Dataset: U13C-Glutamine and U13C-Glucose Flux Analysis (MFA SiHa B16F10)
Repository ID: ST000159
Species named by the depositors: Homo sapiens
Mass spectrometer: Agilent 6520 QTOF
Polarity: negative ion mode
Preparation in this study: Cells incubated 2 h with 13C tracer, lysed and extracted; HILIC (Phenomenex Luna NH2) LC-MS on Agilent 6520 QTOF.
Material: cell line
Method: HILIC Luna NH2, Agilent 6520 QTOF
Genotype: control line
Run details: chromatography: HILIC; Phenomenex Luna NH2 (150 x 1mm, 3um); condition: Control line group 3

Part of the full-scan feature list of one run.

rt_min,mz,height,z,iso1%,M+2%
11.95,358.943,4.5e3,-,-,-
12.12,328.984,2.1e4,-,-,-
12.12,151.026,1.4e4,1,9,-
12.12,280.970,4.3e3,-,-,-
12.15,516.950,4.1e3,-,-,-
12.18,450.979,8.2e3,-,-,-
12.30,255.106,4.9e3,-,-,-
12.35,181.009,7.1e3,-,-,-
12.37,195.052,1.0e4,1,10,-
12.37,434.947,5.9e3,-,-,-
12.40,368.976,9.9e3,-,-,-
12.42,286.973,9.2e3,-,-,-
12.45,173.104,1.0e4,-,-,-
12.47,246.981,2.2e4,-,-,-
12.50,352.945,7.3e3,-,-,-
12.55,176.983,2.2e4,-,-,-
12.55,287.051,1.4e4,-,-,-
12.57,204.970,6.8e3,-,-,-
12.57,111.020,5.1e3,1,11,-
12.68,254.960,4.6e3,-,-,-
12.72,310.933,4.1e3,-,-,-
12.92,270.941,6.7e3,-,-,-
13.05,167.021,8.5e3,-,-,-
13.08,333.059,1.4e4,1,13,-
13.12,336.069,6.2e3,-,-,-
13.15,198.965,7.2e3,-,-,-
13.20,400.867,7.4e3,-,-,-
13.22,294.903,1.2e4,-,-,-
13.28,334.896,8.1e3,1,6,-
13.38,132.032,4.3e3,-,-,-
13.47,150.059,6.3e3,-,-,-
13.48,170.034,8.1e3,-,-,-
13.48,379.956,4.2e3,-,-,-
13.50,149.056,7.8e3,-,-,-
13.52,168.028,1.7e4,-,-,-
13.52,156.953,5.0e3,-,-,-
13.52,128.035,4.4e3,-,-,-
13.53,146.046,3.2e4,1,17,-
13.53,148.052,1.6e4,-,-,-
13.53,273.992,6.1e3,-,-,-
13.73,145.098,2.0e4,1,12,-
13.80,228.932,9.3e3,-,-,-
13.82,562.035,1.1e4,1,23,-
13.83,540.053,1.9e4,1,19,8
13.83,662.101,1.0e4,1,26,10
13.83,545.070,9.4e3,1,17,6
13.83,567.052,5.8e3,-,-,-
13.83,667.117,5.4e3,1,25,-
13.83,684.080,4.2e3,1,30,12
13.85,684.083,4.2e3,1,30,13
13.88,188.939,2.6e4,-,-,-
13.93,116.963,9.3e3,-,-,-
14.00,122.968,1.1e4,-,-,-
14.22,194.939,5.2e3,-,-,-
14.57,122.972,7.5e3,-,-,-
14.58,244.054,5.4e3,-,-,-
14.60,168.043,1.8e4,-,-,-
14.60,242.080,1.5e4,1,11,-
14.63,182.058,7.9e3,1,8,-
14.63,278.047,5.0e3,-,-,-
14.67,96.970,7.6e3,-,-,-
15.07,350.040,2.3e4,-,-,-
15.07,177.034,4.4e3,-,-,-
15.08,372.022,7.5e3,-,-,-
15.10,272.088,3.7e4,1,13,9
15.12,330.059,9.0e3,-,-,-
15.12,679.105,9.0e3,1,26,20
15.12,128.035,7.3e3,-,-,-
15.12,310.087,6.9e3,-,-,-
15.13,306.077,9.4e5,1,13,8
15.13,328.058,1.1e5,-,-,-
15.13,635.142,4.0e4,1,27,20
15.13,657.123,1.8e4,1,29,-
15.13,288.066,5.5e3,-,-,-
15.15,254.077,5.2e3,-,-,-
15.15,673.097,4.9e3,1,30,30
15.17,143.046,9.4e3,1,8,-
15.17,228.099,5.2e3,-,-,-
15.18,329.061,1.4e4,-,-,-
15.20,651.115,5.3e3,-,-,-
15.22,660.131,7.7e3,1,38,22
15.23,344.032,1.5e4,-,-,-
15.25,353.049,1.8e5,1,22,7
15.25,366.015,7.2e3,1,19,18
15.28,526.165,4.7e4,1,31,12
15.28,375.031,6.2e3,1,24,-
15.45,232.924,1.1e4,-,-,-
15.50,329.070,4.0e3,-,-,-
15.53,307.109,6.8e4,-,-,-
15.53,229.134,1.1e4,1,18,-
15.53,309.105,5.7e3,-,-,-
15.55,289.101,6.3e4,1,20,-
15.55,355.071,1.5e4,1,20,-
15.55,373.083,5.6e3,1,23,-
15.57,333.091,1.2e4,1,22,-
15.62,291.100,4.5e3,1,19,-
15.63,507.056,7.1e3,1,39,-
15.63,203.067,4.7e3,-,-,-
15.65,189.053,7.9e3,1,16,-
15.65,218.067,4.1e3,-,-,-
15.65,161.045,4.1e3,-,-,-
15.68,231.063,2.7e4,-,-,-
15.68,174.041,1.1e4,-,-,-
15.68,261.073,8.5e3,1,20,-
15.68,263.079,7.1e3,1,24,16
15.68,233.069,7.1e3,1,19,-
15.70,517.112,5.7e3,-,-,-
15.70,147.030,4.3e3,1,18,-
15.72,248.973,9.5e3,-,-,-
15.73,115.051,1.6e4,-,-,-
15.73,193.031,5.1e3,-,-,-
15.73,70.058,4.1e3,-,-,-
15.77,112.041,6.6e3,-,-,-
15.77,351.970,6.0e3,-,-,-
15.77,272.002,4.1e3,-,-,-
15.78,232.011,3.5e4,-,-,-
15.78,120.981,9.5e3,-,-,-
15.80,422.067,6.0e3,-,-,-
15.82,210.029,6.4e4,-,-,-
15.82,289.996,1.1e4,1,8,-
15.82,343.974,8.2e3,-,-,-
15.82,465.028,5.6e3,-,-,-
15.82,481.010,4.7e3,1,14,-
15.82,692.036,4.2e3,-,-,-
15.83,443.046,2.6e4,-,-,-
15.83,78.960,1.7e4,-,-,-
15.83,96.971,1.4e4,-,-,-
15.83,654.081,1.0e4,1,21,-
15.83,327.994,9.4e3,1,16,27
15.83,632.099,9.2e3,1,22,-
15.83,311.977,8.9e3,-,-,-
15.83,288.004,7.3e3,1,14,-
15.83,459.021,6.5e3,-,-,-
15.83,676.063,6.5e3,1,22,-
15.83,174.953,4.5e3,-,-,-
15.83,502.988,4.3e3,-,-,-
15.85,421.064,5.2e4,-,-,-
15.85,192.019,1.2e4,-,-,-
15.85,198.956,4.4e3,-,-,-
15.87,247.985,6.5e3,-,-,-
15.87,211.032,4.0e3,-,-,-
15.88,117.017,8.6e3,-,-,-
15.90,314.966,4.3e3,-,-,-
15.92,136.025,1.4e4,-,-,-
15.93,133.015,3.1e4,-,-,-
15.93,135.022,1.4e4,-,-,-
15.93,115.004,9.3e3,-,-,-
15.93,118.016,4.1e3,-,-,-
15.95,134.019,6.7e3,-,-,-
15.95,137.027,5.1e3,-,-,-
16.00,613.125,2.4e4,-,-,-
16.03,238.996,4.7e3,-,-,-
16.05,302.534,1.1e4,2,22,-
16.05,236.989,9.4e3,-,-,-
16.05,239.999,5.0e3,-,-,-
16.07,634.075,8.2e3,-,-,-
16.07,636.083,7.0e3,-,-,-
16.07,633.073,4.3e3,-,-,-
16.08,610.079,4.3e3,-,-,-
16.10,628.056,1.7e4,1,23,14
16.10,644.030,8.0e3,1,25,23
16.10,650.045,6.6e3,-,-,-
16.10,563.068,5.3e3,-,-,-
16.10,305.544,5.1e3,-,-,-
16.13,617.111,9.1e3,-,-,-
16.13,306.546,4.9e3,-,-,-
16.15,606.074,9.9e4,1,21,13
16.15,593.049,2.7e4,1,15,9
16.15,611.090,2.4e4,-,-,-
16.15,577.087,8.9e3,-,-,-
16.15,285.032,7.9e3,-,-,-
16.15,615.089,7.7e3,-,-,-
16.15,255.114,4.6e3,1,17,-
16.15,610.071,4.3e3,-,-,-
16.15,587.029,4.1e3,1,23,-
16.17,614.104,4.0e4,-,-,-
16.17,425.080,2.2e4,1,20,16
16.17,609.033,1.6e4,-,-,-
16.17,570.065,1.5e4,-,-,-
16.17,578.090,1.0e4,1,44,10
16.17,619.117,8.3e3,-,-,-
16.17,598.065,7.3e3,1,22,29
16.17,528.062,5.1e3,-,-,-
16.17,616.107,4.6e3,-,-,-
16.17,569.072,4.3e3,-,-,-
16.17,333.092,4.1e3,1,27,-
16.18,571.068,1.6e5,1,13,7
16.18,612.094,4.5e4,-,-,-
16.18,565.048,2.2e4,1,22,11
16.18,631.010,5.0e3,-,-,-
16.18,305.044,4.9e3,-,-,-
16.18,447.062,4.0e3,-,-,-
16.20,576.084,3.9e4,-,-,-
16.20,329.971,7.6e3,-,-,-
16.20,568.060,7.1e3,-,-,-
16.20,575.081,7.1e3,-,-,-
16.20,234.028,6.5e3,-,-,-
16.22,251.994,4.9e3,-,-,-
16.23,174.016,2.3e4,-,-,-
16.23,216.981,9.4e3,1,11,9
